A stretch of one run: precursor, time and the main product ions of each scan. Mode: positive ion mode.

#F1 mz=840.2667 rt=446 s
ProductMz:
467.3020 686.4447 797.7874 798.0356 798.2856 823.5521 837.8159 838.0701 838.3167 838.5651
norm. int.:
65.0 47.2 76.1 100.0 51.1 55.8 85.2 71.3 59.6 84.8

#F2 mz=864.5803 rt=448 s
ProductMz:
841.5814 841.9187 842.2518 842.5864 842.9196 860.9301 861.2639 861.5990 861.9330 862.2722
norm. int.:
49.7 66.9 37.7 22.0 12.0 71.3 100.0 74.7 44.2 20.6

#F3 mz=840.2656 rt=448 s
ProductMz:
409.2583 496.3275 823.3062 823.5591 823.8074 837.5689 837.8123 838.0679 838.3113 838.5636
norm. int.:
83.2 68.0 76.4 79.3 92.3 76.4 100.0 85.5 82.0 74.7

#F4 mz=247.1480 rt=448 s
ProductMz:
83.0200 107.0247 124.0542 125.0573 148.0569 165.0858 166.9798 184.8629 186.8610
norm. int.:
8.1 10.8 100.0 4.9 38.3 8.0 8.2 12.5 4.0

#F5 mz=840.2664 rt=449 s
ProductMz:
438.2813 525.3464 554.3695 797.7978 798.0472 823.3057 837.8110 838.0670 838.3162 838.5649
norm. int.:
62.4 55.2 48.9 55.2 43.1 64.5 69.7 62.3 100.0 81.6

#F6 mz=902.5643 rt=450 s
ProductMz:
841.5820 841.9163 842.2526 842.5857 842.9213 843.2525 859.8366 860.0808 861.2633 861.6008
norm. int.:
87.8 100.0 87.3 45.0 23.8 10.2 6.6 9.9 8.4 8.3

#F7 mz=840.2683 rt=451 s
ProductMz:
409.2550 438.2791 525.3474 798.0445 823.5580 823.8098 837.5605 837.8163 838.0632 838.3167
norm. int.:
67.8 59.5 71.7 69.3 72.9 86.4 59.3 100.0 58.5 99.7

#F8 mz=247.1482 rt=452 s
ProductMz:
65.9913 83.0210 107.0262 124.0536 148.0573 149.0609 165.0858 184.8639 189.0905
norm. int.:
3.8 5.4 4.3 100.0 26.0 4.7 9.7 12.6 5.0

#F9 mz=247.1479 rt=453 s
ProductMz:
104.9572 124.0544 125.0558 148.0578 165.0872 166.9794 184.8628
norm. int.:
3.6 100.0 4.7 27.6 14.3 5.8 10.4

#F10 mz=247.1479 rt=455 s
ProductMz:
83.0209 104.9584 107.0240 124.0541 125.0605 148.0581 149.0603 166.9824 184.8640
norm. int.:
6.6 7.0 7.5 100.0 13.0 29.9 5.4 5.0 10.5

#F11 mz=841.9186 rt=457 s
ProductMz:
525.3472 797.7930 823.3088 823.5602 823.8099 838.0671 838.3187 838.5666 839.3049 841.9181
norm. int.:
1.6 1.2 1.5 1.7 1.1 1.4 1.7 1.1 1.2 100.0

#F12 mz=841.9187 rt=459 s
ProductMz:
438.2810 496.3242 801.7871 823.3039 823.5541 823.8057 838.0659 838.3188 838.5692 841.9177
norm. int.:
1.4 1.6 1.7 1.3 2.5 2.0 1.5 1.5 1.6 100.0

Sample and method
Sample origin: Paenibacillus
MS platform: impact HD
Study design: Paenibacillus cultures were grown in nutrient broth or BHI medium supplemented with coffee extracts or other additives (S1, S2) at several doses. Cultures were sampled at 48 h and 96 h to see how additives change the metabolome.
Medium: Nutrient Broth
Time: 96 h
Material: bacterial culture extract
Project: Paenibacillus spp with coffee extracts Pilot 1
